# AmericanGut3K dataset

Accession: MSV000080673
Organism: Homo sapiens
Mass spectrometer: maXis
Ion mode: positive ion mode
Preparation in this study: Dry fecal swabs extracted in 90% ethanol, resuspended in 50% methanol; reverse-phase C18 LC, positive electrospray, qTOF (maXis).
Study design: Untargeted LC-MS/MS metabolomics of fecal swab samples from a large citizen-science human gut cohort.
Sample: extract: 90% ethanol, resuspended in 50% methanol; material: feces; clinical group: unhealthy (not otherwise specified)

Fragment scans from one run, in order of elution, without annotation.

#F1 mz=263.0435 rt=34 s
126.0962 12
200.1259 46
210.1145 14
215.1390 18
218.1434 20
228.1212 19
232.7869 15
246.0496 11
246.1324 100
247.1427 12

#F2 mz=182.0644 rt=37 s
97.9669 20
113.9620 19
131.9725 22
150.0250 9
150.0510 8
159.9665 24
164.1118 9
165.0393 33
167.0455 17
182.0676 100

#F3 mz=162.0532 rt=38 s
87.0596 6
91.0513 4
116.0482 10
117.0343 6
117.9804 4
118.0664 5
128.0350 7
142.9687 5
148.0327 6
162.0546 100

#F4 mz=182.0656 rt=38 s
97.9633 11
103.0375 9
115.0833 9
141.9588 10
150.0562 15
153.9541 10
159.9691 48
170.0267 12
177.9825 10
182.0686 100

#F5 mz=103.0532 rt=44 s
79.0197 10
95.0468 5
103.0526 100

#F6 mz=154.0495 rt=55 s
120.0264 8
135.0274 5
154.0502 100

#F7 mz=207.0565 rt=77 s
85.0571 5
115.9494 6
116.0510 7
116.9617 6
144.0441 10
146.0581 4
162.0551 100
163.0559 6
185.0700 4
190.0469 29

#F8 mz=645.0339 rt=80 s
334.1349 100
336.8597 73
354.9202 68
412.9994 80
430.8361 98
477.0567 95
551.0651 78
558.5284 71
569.2535 80
569.9996 88

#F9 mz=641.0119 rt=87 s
220.9765 72
247.9344 52
440.8841 44
539.2889 72
541.9880 42
550.1246 100
561.8273 56
584.9974 54
602.0184 98
622.0403 70

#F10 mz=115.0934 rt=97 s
79.0581 24
115.0947 100

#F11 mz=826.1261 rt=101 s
146.0613 9
188.0691 15
205.0978 12
229.9647 11
263.9960 9
403.4533 9
512.4791 14
565.9627 9
622.0352 100
623.0510 15

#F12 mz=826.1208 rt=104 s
146.0603 17
177.0710 11
205.0961 52
206.0951 12
415.9684 13
539.9988 29
622.0304 100
623.0195 11
624.0327 15
684.9931 11

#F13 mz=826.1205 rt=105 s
146.0576 15
188.0706 23
205.0921 43
340.8578 9
475.9992 9
525.0531 10
540.0066 11
622.0294 100
623.0561 16
758.8846 10

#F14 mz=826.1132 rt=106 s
188.0707 39
205.0968 21
415.9708 10
455.9879 10
540.0112 16
541.0016 9
622.0272 100
623.0370 17
632.4980 10
686.0248 11

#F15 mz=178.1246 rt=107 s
118.9746 9
119.0487 17
120.0469 6
131.0025 11
133.9696 8
135.9480 7
147.0779 6
149.0110 25
167.0229 8
178.1223 100

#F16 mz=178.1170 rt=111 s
89.0414 24
118.0641 14
119.0473 100
122.9991 24
131.0010 36
147.0845 26
149.0104 50
149.9661 16
172.9517 15

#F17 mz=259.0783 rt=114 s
84.0424 39
132.0995 84
135.0441 32
159.0825 38
164.0889 34
183.0431 30
183.1143 68
213.1568 41
223.0489 100
259.0784 33

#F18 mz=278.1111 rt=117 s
145.0995 14
147.0859 14
156.9769 15
185.0246 15
189.0421 15
257.9003 15
259.1286 19
267.0231 15
276.1121 100
278.1084 35

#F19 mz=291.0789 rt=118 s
132.9554 7
205.0462 7
225.1001 9
267.8918 8
274.1020 7
277.0882 8
285.2316 9
289.0880 19
289.2082 10
291.0825 100

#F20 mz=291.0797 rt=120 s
133.0157 21
151.0278 14
172.0745 7
177.9586 7
181.0377 8
236.9036 8
274.1384 8
285.8615 8
289.0858 100
289.1721 12

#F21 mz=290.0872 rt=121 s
124.0767 38
127.0089 32
158.0914 31
166.0595 38
218.0770 44
231.0849 100
237.0302 32
265.0906 52
270.1555 36
290.0911 44

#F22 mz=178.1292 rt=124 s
91.0523 42
107.0712 25
119.0473 82
131.0059 38
132.0764 26
140.0390 40
149.0129 100
155.9690 29
158.9605 39
167.0140 44

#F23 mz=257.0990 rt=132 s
86.0302 4
140.0642 3
154.0420 4
184.9862 3
196.0847 3
202.0238 4
229.0611 3
232.9244 4
239.1556 6
257.0992 100

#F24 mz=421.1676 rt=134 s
128.0679 4
138.0530 5
184.1032 4
211.0726 4
360.2137 5
377.0147 8
377.2003 4
388.3593 4
419.0947 4
421.1666 100

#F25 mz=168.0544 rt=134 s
84.9596 13
94.0163 6
113.0097 8
126.0417 7
130.0431 8
135.0526 10
139.0487 25
148.0552 14
151.0993 8
168.0556 100

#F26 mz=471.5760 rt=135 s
133.0663 9
149.0128 9
161.0638 100
282.0529 9
322.9594 8
323.0854 8
364.1533 8
393.9442 8
469.1619 13
469.2409 12

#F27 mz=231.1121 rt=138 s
143.0723 12
144.0789 14
156.0821 13
157.0880 20
158.0952 98
159.1002 21
168.0797 18
188.0719 40
214.0859 52
231.1139 100

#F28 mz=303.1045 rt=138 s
137.0812 18
154.0851 9
168.0465 20
170.0386 7
190.1137 7
249.1022 7
262.1073 8
267.8026 13
269.1116 18
303.1056 100

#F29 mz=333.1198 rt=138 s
122.0953 82
218.0550 59
234.9888 48
258.1164 57
259.1077 61
261.0370 70
275.1085 100
315.1616 52
316.1761 68
331.0055 57

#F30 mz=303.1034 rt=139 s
91.0498 9
135.0553 15
136.0728 15
168.0475 38
219.0660 9
239.0245 9
268.1195 8
269.1184 9
284.1760 11
303.1041 100
